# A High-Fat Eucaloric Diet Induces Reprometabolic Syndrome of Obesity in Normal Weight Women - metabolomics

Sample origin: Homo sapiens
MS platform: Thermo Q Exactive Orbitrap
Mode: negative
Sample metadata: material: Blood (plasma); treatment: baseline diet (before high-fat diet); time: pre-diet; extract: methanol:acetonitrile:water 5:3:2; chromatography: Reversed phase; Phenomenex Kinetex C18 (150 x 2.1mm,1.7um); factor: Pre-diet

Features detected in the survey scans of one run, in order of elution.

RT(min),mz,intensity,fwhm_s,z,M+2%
0.08,200.067,8.5e3,3,-,-
0.08,115.002,1.7e4,9,-,-
0.08,131.035,1.7e4,10,-,-
0.08,132.899,8.7e3,3,-,-
0.08,129.066,8.6e3,6,-,-
0.08,116.971,8.4e3,3,-,-
0.14,118.926,1.1e5,6,-,-
0.14,178.941,1.1e4,13,-,-
0.14,115.998,9.9e3,8,-,-
0.14,88.039,9.7e3,6,-,-
0.14,154.935,8.5e3,4,-,-
0.16,115.002,1.7e4,5,-,-
0.16,127.977,9.1e3,6,-,-
0.18,194.988,1.1e4,5,-,-
0.18,197.067,8.5e3,2,-,-
0.18,86.006,8.5e3,7,-,-
0.19,172.965,1.3e4,6,-,-
0.19,270.943,1.2e4,9,-,-
0.19,185.056,1.2e4,18,-,-
0.19,175.953,1.2e4,20,-,-
0.19,90.026,1.1e4,12,-,-
0.19,124.998,1.0e4,3,-,-
0.19,119.060,1.0e4,4,-,-
0.19,147.920,9.4e3,18,-,-
0.19,136.039,9.3e3,9,-,-
0.19,210.900,8.9e3,5,-,-
0.19,168.972,8.9e3,6,-,-
0.19,156.029,8.7e3,7,-,-
0.19,116.971,8.4e3,4,-,-
0.19,100.998,1.3e5,6,-,-
0.19,99.990,2.2e4,11,-,-
0.19,80.000,1.2e4,12,-,-
0.22,172.964,1.2e4,3,-,-
0.22,131.035,1.5e4,14,-,-
0.22,171.019,8.6e3,18,-,-
0.25,172.964,1.2e4,13,-,-
0.25,148.918,8.6e3,7,-,-
0.27,165.030,1.2e4,8,-,-
0.29,118.926,1.0e5,2,-,-
0.29,94.982,2.1e4,9,-,-
0.29,90.026,1.0e4,11,-,-
0.29,124.998,9.4e3,6,-,-
0.30,115.002,1.4e4,7,-,-
0.30,154.935,9.3e3,16,-,-
0.30,147.040,9.1e3,13,-,-
0.31,258.922,9.0e3,15,-,-
0.33,115.002,1.4e4,6,-,-
0.33,180.972,8.6e3,3,-,-
0.33,115.998,8.5e3,8,-,-
0.40,172.965,1.4e4,10,-,-
0.40,241.945,1.0e4,15,-,-
0.40,137.966,9.3e3,8,-,-
0.40,307.907,9.0e3,16,-,-
0.40,168.077,8.7e3,5,-,-
0.42,80.000,1.1e4,5,-,-
0.43,116.924,2.4e4,3,-,-
0.44,76.968,1.9e5,13,-,-
0.44,83.026,1.2e4,5,-,-
0.44,122.966,1.1e4,12,-,-
0.44,128.070,9.5e3,13,-,-
0.44,192.077,8.4e3,4,-,-
0.45,118.926,1.1e5,5,-,-
0.45,116.923,2.4e4,6,-,-
0.45,116.961,2.1e4,1,-,-
0.46,216.853,7.9e4,1,-,-
0.47,693.015,3.2e5,2,-,-
0.47,368.985,2.2e5,2,-,-
0.47,696.512,2.0e5,1,-,-
0.47,317.990,1.6e5,2,-,-
0.47,161.960,1.6e5,2,-,-
0.47,87.001,1.3e5,2,-,-
0.47,445.969,1.1e5,2,-,-
0.47,345.985,9.8e4,1,-,-
0.47,370.980,8.0e4,2,-,-
0.47,363.996,7.3e4,1,-,-
0.47,129.018,3.5e4,1,-,-
0.48,259.013,2.5e5,4,-,-
0.48,230.982,1.3e5,2,-,-
0.48,420.010,1.2e5,2,-,-
0.48,522.507,1.2e5,1,-,-
0.48,677.541,3.1e5,1,1,-
0.48,687.527,3.0e5,1,2,-
0.48,299.008,3.0e5,2,-,-
0.48,686.027,2.1e5,1,-,-
0.48,229.984,1.6e5,3,-,-
0.48,86.751,1.4e5,3,-,-
0.48,521.508,1.3e5,1,-,-
0.48,243.990,1.1e5,1,-,-
0.48,523.508,9.8e4,1,-,-
0.48,305.999,8.8e4,1,-,-
0.48,87.250,8.1e4,2,-,-
0.48,355.996,7.2e4,2,-,-
0.49,339.015,3.1e5,2,-,-
0.49,143.959,6.2e4,3,-,-
0.49,202.987,1.8e5,2,-,-
0.49,337.021,1.6e5,3,-,-
0.49,214.025,1.6e5,3,-,-
0.50,668.055,4.0e5,2,2,-
0.50,72.771,2.7e5,2,-,-
0.50,305.063,2.3e5,3,-,-
